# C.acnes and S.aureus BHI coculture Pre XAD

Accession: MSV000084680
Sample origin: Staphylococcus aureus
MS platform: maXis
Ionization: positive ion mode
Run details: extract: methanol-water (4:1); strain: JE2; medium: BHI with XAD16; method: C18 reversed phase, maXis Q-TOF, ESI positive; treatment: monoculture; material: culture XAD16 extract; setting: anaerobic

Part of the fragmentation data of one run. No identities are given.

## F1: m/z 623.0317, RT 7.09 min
540.005 [100]
623.031 [95]
477.990 [36]
558.017 [33]
475.994 [22]
393.970 [20]
455.987 [19]
413.977 [13]
415.971 [11]
331.955 [11]
541.007 [10]
133.086 [10]
351.960 [9]
457.982 [7]
289.943 [7]
478.987 [6]
395.965 [5]
559.018 [4]
177.112 [4]
290.930 [4]
329.959 [4]
311.950 [4]

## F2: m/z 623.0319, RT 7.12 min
540.006 [100]
623.032 [82]
477.989 [38]
558.016 [29]
475.994 [23]
393.970 [23]
455.986 [20]
415.972 [14]
413.975 [14]
331.953 [12]
541.007 [10]
289.944 [8]
351.959 [7]
353.954 [6]
291.940 [6]
457.985 [5]
133.086 [5]
287.947 [5]
333.947 [5]
395.964 [5]
373.963 [4]
290.927 [4]

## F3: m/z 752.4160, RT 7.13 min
231.079 [100]
133.087 [100]
177.112 [67]
474.165 [65]
244.091 [62]
201.123 [49]
284.161 [38]
298.101 [34]
456.156 [33]
587.250 [30]
286.140 [29]
315.128 [28]
341.128 [28]
248.103 [28]
191.125 [27]
244.129 [26]
200.102 [23]
176.037 [23]
247.073 [23]
302.170 [22]
229.121 [21]
147.112 [21]

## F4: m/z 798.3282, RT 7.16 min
798.323 [100]
459.184 [65]
574.213 [12]
460.189 [11]
528.205 [7]
711.299 [7]
575.214 [6]
133.090 [5]
177.113 [5]
245.110 [5]
372.151 [4]
362.128 [4]
441.177 [3]
229.157 [3]
556.205 [3]
780.318 [3]
388.147 [3]
101.059 [2]
397.185 [2]
461.196 [2]
568.246 [2]
736.330 [2]

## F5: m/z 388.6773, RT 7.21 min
203.103 [100]
197.128 [93]
136.075 [70]
159.077 [29]
225.122 [22]
340.150 [18]
294.145 [11]
204.103 [11]
198.130 [9]
383.195 [7]
185.093 [6]
366.173 [5]
116.072 [4]
226.129 [4]
141.066 [4]
170.061 [4]
142.062 [4]
169.090 [4]
348.163 [4]
113.069 [3]
295.146 [3]
110.064 [3]

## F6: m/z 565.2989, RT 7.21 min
230.114 [100]
193.096 [79]
226.118 [46]
133.086 [26]
446.203 [24]
221.092 [22]
468.243 [21]
177.111 [20]
213.084 [18]
559.287 [14]
339.202 [13]
194.103 [9]
243.140 [8]
469.248 [8]
229.153 [7]
371.190 [7]
318.142 [7]
231.115 [6]
356.217 [6]
199.108 [6]
173.117 [6]
191.125 [6]

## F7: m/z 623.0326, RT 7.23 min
623.031 [100]
540.005 [95]
477.989 [38]
558.017 [29]
475.992 [19]
455.988 [18]
393.971 [16]
415.972 [15]
541.008 [14]
413.976 [12]
331.952 [10]
289.942 [8]
457.983 [7]
351.960 [7]
329.959 [6]
559.016 [5]
133.085 [5]
333.947 [4]
291.937 [4]
353.955 [4]
478.989 [4]
177.112 [4]

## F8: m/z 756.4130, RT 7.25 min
133.086 [100]
177.112 [76]
176.039 [40]
147.103 [33]
247.077 [32]
229.152 [29]
201.123 [28]
344.188 [28]
191.125 [27]
231.081 [25]
286.141 [24]
129.095 [23]
244.090 [23]
229.120 [21]
264.101 [18]
200.105 [18]
326.210 [17]
187.145 [17]
588.302 [16]
244.131 [16]
345.189 [16]
173.114 [15]

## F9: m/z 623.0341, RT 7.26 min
540.006 [100]
623.031 [99]
477.988 [45]
558.015 [34]
393.971 [25]
475.992 [21]
455.988 [18]
413.978 [16]
415.972 [15]
541.008 [11]
331.955 [10]
351.960 [9]
133.086 [7]
457.983 [6]
289.945 [6]
559.020 [5]
291.938 [4]
391.975 [4]
269.937 [4]
329.957 [4]
373.965 [4]
290.927 [4]

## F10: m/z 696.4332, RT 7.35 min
133.086 [100]
191.127 [51]
177.112 [45]
147.101 [33]
173.116 [31]
129.094 [28]
229.157 [22]
175.110 [16]
199.095 [16]
235.155 [16]
131.109 [16]
537.314 [16]
479.276 [15]
103.076 [14]
244.128 [14]
221.143 [14]
249.172 [14]
669.397 [14]
101.060 [14]
189.112 [13]
213.107 [13]
230.117 [13]

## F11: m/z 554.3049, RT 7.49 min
245.113 [100]
360.194 [38]
295.168 [29]
263.140 [27]
133.084 [22]
342.178 [17]
455.265 [17]
177.116 [16]
147.102 [14]
120.083 [11]
182.118 [11]
281.186 [11]
191.129 [11]
199.095 [10]
246.118 [9]
363.207 [9]
158.092 [9]
154.125 [8]
229.153 [8]
134.088 [8]
361.199 [8]
188.138 [8]

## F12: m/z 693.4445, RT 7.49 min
133.085 [100]
177.112 [72]
147.102 [34]
191.127 [26]
279.183 [23]
221.137 [20]
205.142 [17]
209.133 [15]
117.090 [14]
403.237 [14]
229.155 [13]
134.093 [13]
245.118 [12]
101.058 [12]
189.112 [11]
194.121 [10]
217.143 [10]
103.072 [10]
244.127 [10]
131.089 [9]
130.053 [9]
213.113 [9]

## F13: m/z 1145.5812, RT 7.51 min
1145.582 [100]
344.178 [10]
527.202 [5]
261.136 [5]
455.277 [5]
245.109 [5]
1143.489 [5]
1139.045 [4]
583.320 [4]
708.243 [4]
135.005 [4]
229.154 [4]
660.290 [4]
308.061 [4]
539.295 [4]
392.216 [4]
571.281 [3]
183.154 [3]
948.459 [3]
101.050 [3]
691.305 [3]
126.054 [3]

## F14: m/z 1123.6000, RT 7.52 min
539.286 [100]
344.181 [86]
652.372 [77]
295.163 [69]
583.325 [52]
392.219 [51]
780.434 [42]
653.373 [33]
540.294 [32]
472.240 [30]
511.293 [29]
584.327 [23]
296.167 [20]
473.242 [20]
455.271 [17]
393.217 [17]
314.185 [16]
781.430 [15]
454.229 [13]
512.287 [12]
229.117 [12]
229.154 [12]

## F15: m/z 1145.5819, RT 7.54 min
1145.579 [100]
245.112 [11]
326.209 [7]
1143.467 [7]
229.154 [6]
365.212 [5]
594.342 [4]
344.181 [4]
583.320 [4]
652.367 [4]
370.014 [4]
526.156 [4]
429.204 [4]
440.252 [4]
672.287 [4]
334.164 [4]
430.037 [4]
560.278 [4]
773.400 [4]
784.402 [4]
368.132 [4]
565.316 [4]

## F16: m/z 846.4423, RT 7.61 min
437.191 [100]
119.086 [50]
415.210 [36]
135.080 [27]
281.138 [15]
416.214 [11]
438.197 [5]
147.067 [4]
129.053 [4]
120.086 [3]

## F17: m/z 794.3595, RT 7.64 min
794.363 [100]
292.207 [33]
734.334 [31]
437.195 [28]
229.150 [21]
674.312 [19]
614.303 [17]
352.226 [16]
494.255 [15]
438.197 [15]
791.437 [14]
735.352 [12]
244.137 [12]
293.207 [11]
165.105 [8]
133.088 [8]
583.196 [8]
792.421 [8]
261.130 [8]
554.274 [7]
175.129 [7]
230.113 [7]

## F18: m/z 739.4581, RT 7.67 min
247.075 [100]
360.158 [69]
437.192 [51]
332.164 [42]
229.152 [25]
176.038 [25]
218.151 [25]
268.167 [23]
129.099 [18]
248.080 [17]
219.079 [13]
272.161 [13]
314.157 [13]
361.160 [13]
157.135 [12]
459.231 [12]
147.113 [11]
130.087 [10]
365.219 [9]
383.262 [8]
438.193 [8]
296.161 [8]

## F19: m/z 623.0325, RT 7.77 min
540.006 [100]
623.032 [82]
477.990 [41]
558.016 [31]
475.995 [19]
393.971 [16]
455.988 [16]
413.976 [14]
541.008 [14]
415.975 [12]
331.954 [11]
351.960 [8]
457.984 [5]
291.939 [5]
289.944 [4]
373.963 [4]
333.945 [4]
269.939 [4]
290.929 [4]
391.978 [4]
559.017 [4]
353.955 [4]

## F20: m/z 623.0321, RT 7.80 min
540.006 [100]
623.032 [87]
477.989 [38]
558.017 [33]
475.994 [23]
393.970 [23]
455.987 [19]
413.979 [15]
415.972 [13]
541.010 [11]
331.952 [10]
351.959 [8]
457.982 [7]
289.943 [6]
478.986 [5]
373.964 [5]
290.926 [5]
353.959 [4]
559.021 [4]
291.938 [4]
245.938 [4]
269.935 [4]

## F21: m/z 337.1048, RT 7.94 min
337.103 [100]
176.145 [16]
205.080 [3]
135.120 [3]
107.050 [2]
249.177 [2]
177.151 [2]
245.148 [2]
335.211 [2]
133.063 [2]
98.094 [2]
166.085 [2]
230.134 [2]

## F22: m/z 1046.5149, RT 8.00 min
1046.516 [100]
245.118 [7]
917.471 [4]
244.124 [3]
539.289 [3]
1044.436 [3]
383.222 [3]
292.098 [3]
227.105 [2]
638.349 [2]
798.312 [2]
583.317 [2]
445.240 [2]
440.256 [2]
359.137 [2]
515.124 [2]
879.706 [2]
286.041 [2]
410.205 [2]
1043.439 [2]
393.216 [2]
281.191 [2]

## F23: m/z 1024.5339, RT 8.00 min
295.166 [100]
539.287 [97]
392.216 [96]
245.113 [72]
652.370 [63]
583.321 [59]
511.289 [47]
540.286 [39]
373.169 [30]
314.186 [29]
584.326 [29]
780.428 [24]
356.147 [22]
455.267 [22]
653.370 [21]
342.185 [18]
512.293 [18]
296.167 [17]
355.161 [17]
486.268 [14]
393.222 [13]
148.060 [13]

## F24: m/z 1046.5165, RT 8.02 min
1046.515 [100]
245.115 [7]
344.182 [3]
360.188 [3]
292.107 [3]
849.426 [2]
227.103 [2]
520.313 [2]
222.112 [2]
530.248 [2]
722.311 [2]
342.182 [2]
357.140 [2]
472.260 [2]
464.180 [2]
169.066 [2]
1044.436 [2]
201.096 [2]
688.212 [2]
195.077 [2]
597.346 [2]
398.187 [2]

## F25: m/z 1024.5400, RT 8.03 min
392.217 [100]
539.286 [83]
245.114 [63]
652.365 [57]
295.166 [57]
583.321 [51]
540.288 [42]
511.288 [33]
373.172 [30]
393.224 [28]
653.368 [24]
355.158 [23]
342.180 [21]
455.264 [20]
584.336 [20]
512.294 [16]
314.186 [16]
827.423 [14]
486.264 [13]
148.062 [13]
356.146 [12]
296.165 [11]

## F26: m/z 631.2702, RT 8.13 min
229.097 [100]
230.102 [35]
258.111 [26]
276.120 [20]
183.093 [15]
185.077 [14]
229.154 [12]
183.147 [11]
184.074 [11]
120.080 [11]
391.187 [10]
217.137 [9]
297.098 [8]
271.191 [8]
283.148 [8]
133.087 [8]
241.078 [7]
140.054 [7]
244.128 [7]
147.103 [7]
231.116 [7]
138.094 [7]

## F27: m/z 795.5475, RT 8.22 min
795.537 [100]
459.181 [63]
574.214 [33]
203.102 [24]
411.190 [17]
372.153 [17]
793.368 [12]
230.114 [11]
480.179 [11]
437.181 [10]
211.145 [9]
245.113 [9]
460.176 [9]
711.299 [9]
246.134 [9]
575.225 [8]
712.284 [8]
340.142 [7]
275.099 [7]
346.186 [7]
556.180 [7]
473.273 [7]

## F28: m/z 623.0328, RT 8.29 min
540.006 [100]
623.031 [99]
477.990 [39]
558.016 [32]
393.971 [23]
475.993 [23]
455.987 [20]
415.972 [15]
331.952 [13]
413.978 [13]
541.008 [10]
351.960 [10]
373.966 [6]
395.966 [6]
353.954 [6]
311.949 [6]
457.985 [6]
289.944 [4]
352.945 [4]
291.939 [4]
391.976 [4]
287.948 [4]

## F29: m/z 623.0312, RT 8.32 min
540.005 [100]
623.030 [86]
477.988 [42]
558.016 [32]
475.992 [26]
455.985 [23]
393.969 [20]
331.953 [14]
413.976 [14]
415.971 [13]
541.008 [11]
351.961 [10]
289.943 [8]
457.983 [8]
478.988 [5]
353.954 [5]
269.938 [5]
559.017 [5]
204.974 [5]
395.966 [4]
329.958 [4]
373.964 [4]

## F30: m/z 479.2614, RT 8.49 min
479.261 [100]
434.200 [13]
367.097 [6]
200.069 [6]
225.112 [5]
229.152 [5]
433.210 [5]
477.266 [5]
285.269 [4]
348.151 [4]
149.061 [4]
116.075 [4]
223.128 [4]
190.082 [4]
259.172 [4]
102.053 [4]
204.138 [4]
477.194 [4]
183.112 [4]
413.298 [4]
208.102 [3]
206.083 [3]

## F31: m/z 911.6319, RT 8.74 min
911.623 [100]
230.110 [5]
909.329 [5]
779.360 [4]
323.103 [4]
239.141 [4]
298.174 [4]
197.078 [4]
298.086 [3]
509.091 [3]
360.168 [3]
821.366 [3]
199.016 [3]
573.341 [3]
103.040 [3]
229.146 [3]
244.126 [3]
203.105 [3]
445.180 [3]
213.090 [3]

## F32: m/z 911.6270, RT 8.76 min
911.630 [100]
322.094 [9]
909.623 [9]
296.157 [8]
588.273 [7]
301.055 [7]
903.356 [6]
409.178 [6]
355.073 [6]
612.239 [6]
687.283 [6]
418.176 [6]
600.235 [5]
909.419 [5]
447.315 [5]
229.129 [5]

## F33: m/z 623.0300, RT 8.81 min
540.006 [100]
623.032 [91]
477.989 [40]
558.014 [33]
475.993 [20]
393.971 [19]
455.986 [19]
413.977 [14]
331.952 [14]
541.006 [14]
415.972 [13]
351.960 [9]
457.980 [7]
289.943 [6]
287.944 [6]
353.955 [5]
373.964 [5]
333.952 [5]
395.966 [4]
291.939 [4]
559.020 [4]
290.927 [4]

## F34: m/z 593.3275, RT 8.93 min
593.328 [100]
310.312 [12]
396.386 [8]
281.137 [7]
327.335 [6]
176.063 [5]
406.194 [5]
275.107 [5]
385.178 [5]
214.069 [4]
178.075 [4]
509.169 [4]
171.072 [4]
166.084 [4]
312.123 [4]
340.142 [4]
121.067 [4]
591.338 [4]
237.123 [4]
173.093 [3]
201.088 [3]
227.139 [3]

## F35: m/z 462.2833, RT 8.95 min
462.281 [100]
181.123 [54]
226.141 [48]
402.258 [35]
208.136 [32]
290.136 [31]
350.162 [27]
163.115 [20]
264.200 [19]
280.155 [19]
109.067 [18]
227.024 [18]
229.113 [17]
251.098 [14]
224.132 [13]
159.075 [13]
121.089 [13]
420.177 [13]
259.088 [13]
147.075 [12]
225.054 [12]
419.215 [12]

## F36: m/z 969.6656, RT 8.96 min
969.671 [100]
451.105 [10]
229.153 [6]
406.122 [5]
457.188 [4]
490.189 [4]
263.151 [4]
875.033 [4]
326.211 [4]
228.127 [4]
246.049 [4]
803.277 [4]
230.152 [4]
814.305 [3]
530.208 [3]

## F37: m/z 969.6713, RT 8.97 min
969.669 [100]
967.647 [4]
397.244 [4]
229.158 [4]
584.293 [4]
175.126 [4]
265.149 [3]
143.077 [3]
244.132 [3]
105.071 [3]
268.171 [3]
500.175 [3]
211.146 [3]
116.070 [3]
296.205 [3]
457.261 [3]
559.178 [3]
141.099 [3]
153.092 [3]
233.174 [3]

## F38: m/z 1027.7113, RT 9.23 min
1027.710 [100]
827.435 [10]
176.140 [6]
244.120 [5]
175.131 [4]
781.469 [4]
117.087 [4]
674.228 [4]
531.186 [4]
211.142 [3]
573.738 [3]
516.194 [3]
261.133 [3]
295.166 [3]
214.068 [3]
314.127 [3]
625.204 [3]
856.372 [3]
1025.722 [3]
229.157 [3]
554.165 [3]

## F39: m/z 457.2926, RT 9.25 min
457.293 [100]
199.076 [10]
118.088 [8]
172.078 [7]
455.288 [6]
189.129 [6]
266.130 [6]
138.058 [5]
170.087 [5]
213.070 [5]
165.091 [5]
258.034 [5]
424.196 [5]
244.106 [5]
301.163 [5]

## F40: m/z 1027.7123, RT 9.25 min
1027.714 [100]
1025.701 [7]
1025.564 [7]
299.206 [6]
583.317 [6]
175.130 [6]
233.178 [5]
157.126 [5]
245.128 [5]
598.323 [5]
398.180 [4]
231.085 [4]
669.273 [4]
117.093 [4]
302.174 [4]
538.260 [4]

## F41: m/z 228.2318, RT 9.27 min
183.092 [100]
228.231 [53]
184.096 [15]
124.089 [8]
155.064 [6]
146.069 [4]
182.087 [3]
114.094 [3]

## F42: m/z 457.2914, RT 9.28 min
457.291 [100]
165.086 [10]
181.115 [9]
110.098 [5]
153.068 [5]
210.143 [4]
213.071 [4]
193.047 [4]
384.147 [4]
227.122 [4]
183.088 [4]
311.224 [4]
455.322 [4]
313.092 [4]
329.337 [4]
223.140 [4]
255.157 [4]
207.094 [4]

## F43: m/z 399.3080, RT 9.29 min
399.307 [100]
397.236 [22]
285.113 [9]
383.140 [8]
165.097 [8]
194.097 [6]
236.141 [6]
336.222 [6]
193.052 [5]
148.118 [4]
337.188 [4]
167.057 [4]
248.173 [4]
291.169 [4]
157.065 [4]
252.103 [4]
342.125 [4]
160.049 [4]
305.207 [4]
253.108 [4]
287.126 [4]

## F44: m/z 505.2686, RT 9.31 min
136.054 [100]
138.050 [38]
124.113 [19]
230.152 [10]
218.129 [9]
503.354 [9]
444.348 [8]
162.068 [7]
461.271 [7]
181.090 [6]
308.198 [6]
290.183 [5]
502.309 [5]
125.109 [5]
294.172 [5]
235.135 [5]
130.097 [5]
462.260 [5]
211.106 [5]
163.074 [5]
293.137 [4]
324.231 [4]

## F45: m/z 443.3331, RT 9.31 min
443.334 [100]
310.120 [15]
266.133 [12]
213.066 [5]
311.121 [5]
295.127 [3]
208.144 [3]
265.112 [3]
441.157 [3]
176.063 [3]
209.061 [3]
278.086 [3]
425.179 [3]
185.068 [2]
214.068 [2]
224.041 [2]
144.044 [2]
217.061 [2]
229.187 [2]
123.120 [2]

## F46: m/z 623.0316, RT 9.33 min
540.005 [100]
623.031 [87]
477.989 [44]
558.015 [39]
475.992 [25]
393.970 [25]
455.986 [21]
413.977 [18]
415.974 [16]
541.007 [14]
331.954 [14]
351.960 [10]
289.944 [9]
457.979 [7]
287.947 [5]
291.939 [5]
204.974 [5]
353.956 [5]
333.951 [5]
309.952 [5]
329.959 [5]
395.967 [5]

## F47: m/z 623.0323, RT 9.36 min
540.005 [100]
623.031 [91]
477.988 [41]
558.014 [32]
393.969 [23]
475.993 [20]
455.986 [20]
415.972 [12]
331.953 [12]
413.976 [12]
541.007 [12]
351.959 [8]
457.982 [7]
353.954 [5]
289.943 [5]
333.949 [5]
395.966 [5]
291.938 [5]
373.961 [4]
290.926 [4]
287.948 [4]
478.982 [4]

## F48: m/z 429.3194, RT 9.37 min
429.317 [100]
171.015 [11]
155.017 [8]
427.297 [8]
249.157 [5]
95.090 [4]
133.062 [4]
123.120 [3]
383.094 [3]
229.055 [3]
193.202 [3]
207.101 [3]
342.077 [3]
164.104 [3]
301.288 [3]
275.285 [3]
311.290 [2]
326.137 [2]
264.080 [2]
233.099 [2]
109.098 [2]
273.132 [2]

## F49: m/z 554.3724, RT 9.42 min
554.371 [100]
447.293 [25]
389.246 [23]
175.134 [22]
313.198 [19]
505.332 [17]
229.153 [14]
233.173 [14]
371.242 [10]
551.631 [9]
223.062 [9]
296.259 [8]
277.135 [8]
552.630 [7]
393.161 [7]
360.184 [7]
117.090 [7]
350.197 [7]
241.108 [7]
552.167 [6]
281.141 [6]
124.110 [6]

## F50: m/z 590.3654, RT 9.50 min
590.370 [100]
587.549 [97]
530.344 [65]
588.553 [56]
280.156 [47]
470.332 [24]
234.146 [23]
531.353 [19]
418.218 [18]
478.235 [14]
474.281 [13]
223.098 [13]
216.140 [11]
225.112 [10]
588.349 [10]
190.158 [9]
262.146 [9]
207.140 [8]
358.199 [8]
283.117 [7]
419.230 [7]
265.070 [7]

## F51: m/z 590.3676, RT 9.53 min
590.366 [100]
587.548 [81]
530.345 [47]
280.156 [30]
588.552 [27]
531.339 [20]
310.308 [19]
262.145 [18]
234.149 [18]
588.349 [17]
216.137 [14]
244.132 [14]
281.158 [13]
418.217 [13]
278.137 [13]
470.321 [11]
474.293 [11]
263.147 [10]
170.060 [9]
218.143 [9]
229.159 [8]
173.091 [7]

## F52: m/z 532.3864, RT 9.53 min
532.393 [100]
392.221 [21]
422.207 [15]
530.441 [15]
112.081 [14]
257.146 [14]
217.197 [13]
193.090 [12]
158.133 [12]
240.016 [12]
260.091 [12]
461.273 [12]
489.260 [12]
395.354 [11]
388.190 [11]
406.087 [11]
132.097 [10]
422.173 [10]
290.216 [10]
207.097 [10]
229.158 [10]
490.259 [10]

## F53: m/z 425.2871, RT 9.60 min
425.288 [100]
324.325 [14]
423.281 [4]
155.063 [4]
247.015 [4]
213.071 [3]
249.184 [3]
325.325 [3]
197.005 [2]
224.131 [2]
153.075 [2]
112.079 [2]
154.045 [2]
236.132 [2]
105.069 [2]
223.110 [2]
229.006 [2]
110.101 [2]
151.112 [2]
121.102 [2]
171.013 [2]
363.246 [2]

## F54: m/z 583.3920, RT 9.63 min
583.394 [100]
421.258 [44]
558.015 [44]
363.263 [24]
427.255 [21]
447.294 [20]
335.198 [19]
505.335 [17]
117.092 [16]
581.410 [16]
293.169 [12]
423.287 [12]
186.120 [12]
371.238 [12]
175.134 [11]
311.168 [11]
313.211 [10]
497.351 [9]
390.256 [9]
581.363 [8]
168.053 [8]
521.389 [8]

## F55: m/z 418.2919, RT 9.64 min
418.292 [100]
306.173 [24]
381.289 [17]
382.284 [16]
234.121 [14]
336.231 [11]
225.159 [9]
141.087 [9]
416.178 [9]
213.025 [8]
172.060 [7]
293.203 [7]
153.056 [7]
307.168 [7]
233.084 [7]
303.074 [6]
398.309 [6]
118.086 [6]
279.168 [6]
171.135 [6]
227.101 [6]
159.014 [6]

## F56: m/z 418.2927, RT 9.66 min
418.292 [100]
306.166 [27]
381.289 [12]
197.031 [10]
336.229 [10]
304.147 [9]
171.139 [8]
126.096 [7]
279.171 [6]
292.178 [6]
291.171 [5]
225.114 [5]
382.292 [5]
152.046 [4]
126.078 [4]
256.979 [4]
332.183 [4]
293.136 [4]
122.957 [4]
139.004 [4]
272.981 [4]
115.095 [4]

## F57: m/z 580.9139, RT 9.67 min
447.294 [100]
389.252 [89]
175.134 [83]
233.175 [78]
505.337 [66]
335.197 [52]
331.212 [43]
255.156 [38]
313.197 [35]
371.242 [31]
448.290 [28]
291.214 [27]
390.256 [24]
563.372 [24]
289.189 [22]
157.124 [21]
325.211 [21]
521.393 [20]
252.121 [19]
579.365 [19]
579.184 [18]
363.265 [17]

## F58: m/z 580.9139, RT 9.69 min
175.132 [100]
389.252 [83]
505.334 [81]
117.090 [63]
447.289 [59]
331.208 [54]
313.198 [36]
448.296 [35]
563.373 [31]
564.382 [29]
233.175 [28]
579.314 [26]
299.062 [26]
335.202 [20]
521.392 [19]
307.167 [18]
307.205 [18]
522.393 [17]
118.084 [17]
429.270 [17]
409.264 [16]
132.102 [16]

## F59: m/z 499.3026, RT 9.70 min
499.302 [100]
165.087 [14]
325.238 [5]
306.138 [5]
236.147 [5]
151.075 [4]
215.143 [4]
216.084 [4]
230.050 [3]
254.149 [3]
335.219 [3]
159.126 [3]
113.098 [3]
328.218 [3]
181.115 [3]
236.951 [3]
368.812 [3]
100.049 [3]
187.079 [3]
334.260 [3]
372.183 [3]
136.075 [3]

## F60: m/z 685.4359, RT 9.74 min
685.435 [100]
243.134 [2]
120.083 [2]
263.137 [2]
497.279 [2]
629.401 [2]
553.334 [2]
272.160 [1]
221.229 [1]
343.195 [1]
682.236 [1]
496.285 [1]
257.128 [1]
312.168 [1]
435.170 [1]
452.172 [1]
215.142 [1]
317.142 [1]
175.131 [1]
226.092 [1]
176.101 [1]
327.342 [1]

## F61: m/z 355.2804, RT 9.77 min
355.280 [100]
133.067 [17]
109.102 [11]
279.167 [7]
120.082 [7]
159.018 [6]
161.140 [6]
147.121 [6]
104.074 [6]
96.070 [6]
115.005 [6]
229.054 [6]
121.102 [6]
150.139 [6]
311.180 [6]

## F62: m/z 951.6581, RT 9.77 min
951.659 [100]
157.123 [7]
229.164 [3]
949.403 [2]
291.059 [2]
947.696 [2]
115.073 [2]
679.346 [2]
273.060 [2]
139.071 [2]
293.135 [2]
591.353 [2]

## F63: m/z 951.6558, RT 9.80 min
951.659 [100]
299.259 [4]
157.132 [3]
590.241 [3]
294.221 [2]
175.130 [2]
329.162 [2]
290.153 [2]
309.060 [2]
115.079 [2]
949.416 [2]
293.134 [2]
524.273 [2]
593.624 [2]
99.082 [2]
281.063 [2]
358.954 [2]
751.355 [2]
